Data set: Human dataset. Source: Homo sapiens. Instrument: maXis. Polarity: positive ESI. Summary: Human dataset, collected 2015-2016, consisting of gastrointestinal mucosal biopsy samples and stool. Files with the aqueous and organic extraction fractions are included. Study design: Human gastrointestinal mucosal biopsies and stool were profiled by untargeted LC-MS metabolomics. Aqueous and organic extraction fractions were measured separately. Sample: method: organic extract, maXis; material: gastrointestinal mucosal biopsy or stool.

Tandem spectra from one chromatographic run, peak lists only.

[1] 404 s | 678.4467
top: m/z 184.0637 291.2174 247.1943 177.1024 133.0789
high: m/z 165.0822 661.4180 121.0629 662.4247 248.1958 149.0875 273.2062 209.1083 678.4379 419.1617 175.0888 292.2223 319.2481
mid: m/z 124.9906 221.1259 279.1414 535.2854 542.2415 341.2912 191.0990 206.0534 219.1070 375.2349 317.2256 336.2431 166.0861 289.2373 538.6741 210.1762 237.1413 335.2371

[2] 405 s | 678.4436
top: m/z 247.1928 291.2160 184.0637 133.0799 177.1020
high: m/z 248.1945 147.0716 273.2056 678.4366 661.4083 292.2159 335.2386 167.0988 149.0884 165.0839 193.1170 662.4265 163.1016
mid: m/z 121.0596 210.1806 317.2325 435.1718 109.0969 209.1077 309.1787 175.0841 124.9944 191.1346 289.1941 532.1266 289.2352 535.2867 534.2012 536.2751 575.1844 327.1810

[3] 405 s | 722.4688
top: m/z 184.0634
high: m/z 291.2161 133.0797 247.1917 177.1030 292.2210 722.4688 165.0813
mid: m/z 147.0737 282.0969 185.0682 317.2276 134.0799 419.1642 173.0868 466.2030 222.0764 335.2358 705.4406 341.3011 221.1295 435.1696 124.9947 193.1214 455.1377 465.3333 121.0609 436.1785 135.0755 248.1859 382.1370 566.2725 564.2252 145.0983 255.1526 341.1007

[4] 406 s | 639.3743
top: m/z 639.3745
high: m/z 184.0640
low: m/z 553.2799 185.0712 124.9935 487.1660 375.1716 369.1504 373.6994 637.2442 156.0988 169.9863

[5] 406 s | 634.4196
top: m/z 184.0645 247.1915 177.1021 291.2156 133.0795
high: m/z 617.4073 147.0733 175.0858 163.1032 248.1956 292.2208 618.3895 121.0592 191.0906 148.0740 221.1533 419.1642 273.2016 165.0815 491.2492 335.2336 221.1224
mid: m/z 149.0863 209.1064 327.2001 243.0420 124.9922 337.2640 573.3765 134.9843 428.9728 281.0785 623.4260 246.1123 309.1887 353.1858

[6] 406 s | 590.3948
top: m/z 291.2155 247.1947 177.1033
high: m/z 315.1598 248.1967 350.1851 184.0661 335.2419 165.0831 133.0771 209.1083 573.3635 292.2160 135.0721 317.2289 121.0610 447.2397 194.1087 321.2229 448.2407 327.2177 166.0875 127.1458 163.0725 482.2735 207.0923 377.7333 290.9612 302.9248 587.3807 210.1027 221.1264 211.1184 307.1741 339.2726 343.0467

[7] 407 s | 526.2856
top: m/z 184.0636 341.2870
high: m/z 104.1021 342.2905 524.3442
mid: m/z 98.9793 155.0027 173.0119 354.2787 124.9946 185.0661 267.2502 506.3320 421.2487

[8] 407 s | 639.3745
top: m/z 639.3734
high: m/z 184.0634
low: m/z 553.2572 185.0676 391.1676 186.0717 341.2873 264.0069 335.0007 328.1598 313.2513 336.1090 133.9815 243.1028 443.2303 105.1043 170.0846 175.0114 601.3408 400.2090 435.1799 525.7444 535.2670 636.4861 207.0491 266.0034 204.0825 308.0034 338.2845 504.0063 131.0754 245.1277 293.0805 365.1377 116.1519 293.2207

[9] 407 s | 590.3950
top: m/z 291.2151 247.1926 133.0792 177.1066 165.0819
high: m/z 121.0586 248.1980 209.1054 292.2165 573.3633 335.2421 447.2350 315.1700 191.0992 529.3485 127.1373 134.0804 147.0698 210.1110 273.2126 184.0618 136.1088 195.1137 221.1258 252.2650
mid: m/z 268.2547 590.3882 105.0309 294.9380 451.6688 145.0953 155.1019 568.1076 376.8758 307.1389 342.0935

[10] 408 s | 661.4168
top: m/z 184.0632
high: m/z 291.2138 177.1019 165.0803 133.0801 147.0775 247.1917 185.0694 121.0609 131.0641 248.1915 492.2944 285.9511 341.2887 310.8811
mid: m/z 209.1061 433.1157 533.7781 139.1190 277.1497 524.3201 191.1003 317.2357 252.0893 167.1320 328.9000 501.1455 450.7357 124.9982 356.0977 135.0766 139.0323 142.9382 297.2192 319.0829 332.1379

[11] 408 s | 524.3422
top: m/z 184.0629
high: m/z 341.2856 104.1015 524.3401
mid: m/z 342.2872 185.0656 124.9935 506.3330 354.2820 155.0019 98.9793 173.0109

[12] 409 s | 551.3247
top: m/z 551.3250
high: m/z 184.0632
mid: m/z 465.2262
low: m/z 185.0649 124.9940 367.2650 293.1919 287.1222 156.0666

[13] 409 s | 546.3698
top: m/z 184.0635 247.1916
high: m/z 133.0793 291.2167 177.1008 487.2577 292.2198 165.0818 149.0861 124.9946 403.2128 461.2401 221.1269 529.3450 341.2863 248.1918 121.0580 193.1192 133.0569 335.2340
mid: m/z 191.1300 301.1232 209.1056 488.2531 182.8191 89.0528 530.3449 105.0612 177.0230 166.1180 243.9582 146.9734 270.0050 238.0399 407.4776 191.1007

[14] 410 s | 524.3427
top: m/z 184.0636
high: m/z 341.2864 104.1019
mid: m/z 524.3428 342.2875 155.0020 185.0658 354.2820 124.9935 173.0127 506.3375

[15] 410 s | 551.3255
top: m/z 551.3255
high: m/z 184.0630
low: m/z 185.0660 186.0754 367.2708 165.0797 287.1323 465.2179 301.1262 199.0831 341.2872 466.2202 200.0914 124.9928 181.0738 259.1360

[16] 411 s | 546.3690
top: m/z 247.1914 291.2166 184.0625
high: m/z 165.0816 177.1011 121.0586 248.1942 133.0796 529.3453 209.1072 315.1630 341.2870 403.2040 487.2493 301.1201 404.2163 292.2162
mid: m/z 194.9943 175.0873 336.2446 122.0625 147.0721 104.0999 163.1013 167.0948 135.0747 271.1460 360.1921 217.8485 191.0991 151.1392 335.2404 136.9493 461.2402 289.2356 207.9575

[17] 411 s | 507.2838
top: m/z 507.2821
high: m/z 367.2513
mid: m/z 368.2521
low: m/z 421.1856 155.0531 142.0453 308.2658 123.1062 135.1036 149.1170 95.0785 171.0453 368.2917 247.2207 272.9429 265.2272 369.2545 109.0940 137.1189 184.0549 259.0941 147.1023 341.2379 139.0963 151.1350 126.0526 381.1564 97.0907 200.0845 121.0908 366.2281

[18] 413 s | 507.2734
top: m/z 507.2737
high: m/z 367.2432
low: m/z 421.1720 368.2459 142.0419 171.0425 381.1425 155.0521 243.0939 200.0785 109.0879 184.0558 112.0369 156.0574 135.1040 308.2574 265.2199 215.0642 127.0247 119.0754 436.1784 93.0581 186.0655 297.0299 422.1757 308.0803 206.9517 259.0950 461.3128 184.0844 121.0851 423.1790 302.1020 124.0004 149.1179 216.0071

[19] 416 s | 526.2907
top: m/z 184.0651 341.2896
high: m/z 342.2930 155.0033 173.0130
mid: m/z 104.1027 524.3524 185.0690 354.2835 339.2729 421.2464 124.9932 291.2248 247.1952 98.9802 341.3514 123.1171 166.0570 147.0751 340.2787 121.0612 268.2609 267.2563 343.3003 285.2680 165.0813 177.1029 292.2404

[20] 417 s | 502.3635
top: m/z 247.2005 291.2267 165.0864 121.0638 133.0830 359.1986
high: m/z 135.0770 147.0784 209.1126 248.2090 485.3499 177.1085 147.1070 135.1156 178.1055 360.1992 122.0639
mid: m/z 107.0464 315.1775 335.2456 155.0599 131.0684 163.1106 114.0870 184.0681 207.1308 123.1209 212.0742 221.9740 154.9387 229.1835 294.3096 255.1449 153.8076 194.0415 151.1420

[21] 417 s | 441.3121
top: m/z 121.0624
high: m/z 247.2012 165.0868 147.0756 209.1156 315.1735 313.2646 291.2206 147.1209 177.1134 192.1797
mid: m/z 169.0216 151.1445 311.1577 150.0614 214.9933 333.6647 325.1688 107.0896 113.0005 124.0202 365.0471 159.0881 182.0416 314.2945 399.2831 253.1373 93.0693 160.0799 182.9949 210.1824 119.8609 159.1099 283.2678 423.0540 221.1485

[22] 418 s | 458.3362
top: m/z 315.1696 165.0878 121.0621 247.1982
high: m/z 291.2243 133.0834 147.0775 248.1983 107.0461 135.0785 316.1797 119.0821 291.0639 93.0693 103.0570
mid: m/z 150.0631 441.3064 292.2262 210.1177 166.0978 209.1091 209.1423 415.1778 163.1038 188.9956 122.0669 177.1180 195.0058 271.9142 136.9301 271.0725 301.0020 89.0611 247.0802 351.1585 164.1130

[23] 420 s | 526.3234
top: m/z 341.3117 184.0767
high: m/z 342.3150 155.0134 354.3090 524.3755
mid: m/z 104.1092 98.9851 125.0038 267.2728 260.0585 247.2136 149.0997 173.0201 168.0120 339.2989 292.2072 185.0788 268.2784 72.0881 284.0355 237.9811 258.1289 250.0025 506.3820 234.0844 510.8083 169.0847 137.1340 339.9817 103.0737 166.0644 329.0896 139.0423

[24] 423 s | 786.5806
top: m/z 184.0692
mid: m/z 786.5846 185.0741 605.5372 124.9946

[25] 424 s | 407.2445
top: m/z 169.0219 112.9968
high: m/z 184.0704 264.2599 136.9281 125.0024
mid: m/z 341.2183 325.2025 111.0206 271.1026 279.1138 381.8309 375.2249 379.1595 158.9773 163.0140 291.9673 282.7754 283.1565 316.9832 126.0134 94.9880 226.9315 221.1331 242.9830 269.1326 331.2138 376.1426 78.0196 192.0139 169.0595 189.0097 236.0676 301.1510 330.0644 405.2655

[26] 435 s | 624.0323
top: m/z 622.0287
high: m/z 540.0055
mid: m/z 558.0165 477.9890 393.9712

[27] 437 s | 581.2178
top: m/z 581.2180 393.0712 301.1289
high: m/z 525.1579 147.1109 133.0601 579.3251 163.0989 392.2729 231.0687 337.1606
mid: m/z 526.1689 393.8619 440.3367 149.0159 439.3188 179.1295 204.1763 219.1629 253.0775 351.9663 195.0887 380.6646 337.8873 265.1035 300.0849 395.0897 498.0827 142.9688 305.2422 327.1552 393.2822 119.0818 395.2122 227.9233 483.1272

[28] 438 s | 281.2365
top: m/z 149.0171
high: m/z 150.0212
mid: m/z 121.0257 164.1032 95.0823 207.8786 149.1543 199.9297 149.1305 187.9453 120.0438 105.0752 139.1041 163.1364 177.1901 115.9609 177.1583 109.0942 156.9122 251.1059 121.0964 130.9727 135.1085 137.1331 164.9956 63.9327 151.0274 161.1224 178.0722 186.9003 176.1412 236.8784 97.0606 221.1001 242.8461 276.0595

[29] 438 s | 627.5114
top: m/z 327.2145
high: m/z 328.2217 184.0645 321.2249 329.2329 331.2099 339.1966 624.0175 439.3253 137.0865 440.3217
mid: m/z 185.0639 203.1891 164.0997 486.0851 197.9980 625.0062 235.1609 197.0314 626.0029 135.0831 327.2718 351.1576 267.1496 424.9945 156.0636 264.8575 173.0840 308.9051 441.3734 352.2471 448.1674 627.5131 191.1415 184.1254 351.2456

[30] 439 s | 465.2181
top: m/z 465.2196 463.2840
high: m/z 409.1600 161.0904
mid: m/z 294.2992 309.1109 410.1712 312.2885 195.9293 375.8048 379.1658 303.8112 337.1446 377.1796 332.1223 401.2526 109.0990 169.0140 446.1743 463.2065 253.0492 191.1028 284.8769
low: m/z 155.0073 230.9940 262.9681 271.9626 124.9937 166.0976 287.9751 124.0399 186.9979 187.0249

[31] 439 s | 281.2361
top: m/z 149.0174
high: m/z 150.0211
mid: m/z 121.0257 93.0651 192.9051 184.9230 107.0813 151.0208 174.8909 156.8789 98.9763 200.8608 258.9576 165.0656 150.1339 225.8839 121.0989 173.9896 100.0191 136.9258 148.9890 190.8610 159.0047 167.1357 105.0660 192.9455 93.0349 104.9935 225.1138 122.0248 199.0479 260.9649 95.0841 135.1149 175.0662 74.9124

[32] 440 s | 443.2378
top: m/z 331.1175 175.0086
high: m/z 387.1781 275.0553 332.1218
mid: m/z 231.0669 388.1830 176.0121 181.0240 333.1232 227.0370

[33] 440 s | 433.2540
top: m/z 321.2209 169.0185 355.1751
high: m/z 112.9973 103.0575 184.0672 294.9281 325.7899 171.0614 129.9667 185.0054 167.0706 192.9482 288.9035 327.2193 283.0982 254.8510 156.0733 254.1597 367.1963 395.1456 180.1069 361.8945 198.0256 229.9831 322.2265 355.4274 359.2418 133.0639 136.1175 370.7854 117.1130 170.0220 225.0392 334.1230 111.0313

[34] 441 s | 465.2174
top: m/z 463.2822 465.2165
mid: m/z 409.1543 149.1249 332.1168 156.0681 294.2991 309.0993 410.1602 333.1161 337.1484 318.2309 312.3184 341.2886 259.9269 262.9609 290.0356 321.2679 131.0494 297.1365 238.9147 303.1940 105.0625 140.9882 169.0295 182.9047 212.0433 167.9879 204.1072 273.9519 306.0283 353.0722 440.1893 172.9080 194.0370 260.1385

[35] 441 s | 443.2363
top: m/z 331.1166 175.0075
high: m/z 231.0684 275.0568 332.1186 387.1755
mid: m/z 121.0624 328.2088 331.1747 176.0128 147.1069 331.2201 227.0385 181.0229 253.0605 388.1761 203.1287 336.1634 101.0562 417.2913 317.1928 173.0033 377.2308 176.9935 244.8439 343.0866 405.0789 231.1172 335.9812 387.4681 147.0443 147.0648 251.0535 342.1705 361.1565 263.1933

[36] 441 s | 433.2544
top: m/z 169.0203
high: m/z 112.9954 321.2238 184.0642 226.1312 133.0581 273.1662 351.1821 211.0586 337.2006 352.9200 135.0848 354.7259 173.0962 306.7171 136.0824 174.9816 254.1272 275.1936 289.1608 220.9543 260.1898 317.7807 295.1799 313.0081 131.0062 371.1825 136.9228 143.9896 258.1610 322.2370 386.3929 140.9528 161.1191 223.1313 235.1049

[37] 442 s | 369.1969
top: m/z 119.0834
high: m/z 133.0626 120.0871
mid: m/z 91.0514 135.0757 327.2181 165.0872 107.0834 155.1028 159.1107 328.2249 165.1335 197.1516 114.1058 175.0087 121.0639 104.0606 99.9612 119.1136 141.9816 116.0611 137.0886 184.0635 259.0388 292.0217 337.1001 101.0552 108.0913 166.0876

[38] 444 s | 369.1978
top: m/z 119.0835
mid: m/z 120.0853 107.0821 135.0793 133.0625 159.1129 327.2244 91.0506 131.0784 136.0803 165.0867

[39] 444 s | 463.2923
top: m/z 463.2914
high: m/z 331.1241
mid: m/z 337.1549 387.1908 199.0822 294.3088 331.1995 379.2088 243.1226 341.2246 260.0797 164.0039 245.0293 325.9032 156.9563 210.1272 433.1804 388.1872 409.1619 220.9116 341.3066 421.1377 264.0407 339.2862 203.9637 316.9940 369.2854 177.1056 218.0463 437.2464 105.0822 158.9724 167.0728 287.0870 396.1278 101.0573

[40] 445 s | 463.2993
top: m/z 463.3022
high: m/z 294.3115
mid: m/z 387.1901 232.0819 203.0400 300.0776 186.0869 314.2556 361.2608 136.9328 442.4064 158.9626 269.2287 179.1062 133.0576 288.9743 400.7213 203.1391 229.2050 235.0437 365.1488 251.0309 261.0724 331.1239 247.2508 125.0007 98.9817 107.0871 111.0414 322.2339 427.8614 291.9589 380.2779 401.2825 437.1209 121.0954
